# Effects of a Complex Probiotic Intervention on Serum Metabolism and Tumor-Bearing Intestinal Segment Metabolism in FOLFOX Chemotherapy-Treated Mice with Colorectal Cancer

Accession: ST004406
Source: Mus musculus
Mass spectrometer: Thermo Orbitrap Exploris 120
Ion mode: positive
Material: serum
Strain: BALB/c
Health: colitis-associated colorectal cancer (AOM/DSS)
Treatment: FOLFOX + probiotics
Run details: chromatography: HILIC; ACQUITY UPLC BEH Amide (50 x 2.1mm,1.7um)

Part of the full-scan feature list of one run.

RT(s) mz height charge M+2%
155 244.001 7.1e4 - -
155 430.162 7.0e4 - -
155 534.192 4.3e5 - -
155 391.094 3.7e5 - -
155 148.114 3.6e5 - -
155 556.173 1.9e5 - -
155 282.027 1.8e5 - -
155 289.011 1.1e5 - -
155 267.029 7.2e4 - -
156 246.113 5.1e5 - -
156 261.217 4.3e5 - -
156 500.207 1.6e5 - -
156 357.110 1.2e5 - -
156 544.312 8.1e4 - -
156 702.535 7.8e4 - -
156 226.091 7.3e4 - -
157 243.183 3.3e6 - -
157 270.202 2.9e6 - -
157 245.180 1.0e6 - -
157 335.128 6.1e5 1 -
157 170.060 2.6e5 - -
157 192.106 1.9e5 - -
157 249.061 1.6e5 - -
157 450.245 1.3e5 - -
157 466.222 1.2e5 - -
157 233.089 6.9e4 - -
157 89.115 3.4e6 1 -
157 207.207 1.1e6 1 -
157 105.104 1.0e6 1 -
157 436.197 6.9e5 - -
157 198.974 5.7e5 - -
157 342.170 5.7e5 - -
157 146.060 2.7e5 - -
157 319.154 2.1e5 - -
157 345.188 2.0e5 - -
157 358.036 1.9e5 - -
157 374.139 1.6e5 - -
157 248.081 1.5e5 - -
157 232.103 1.4e5 - -
157 214.948 1.4e5 - -
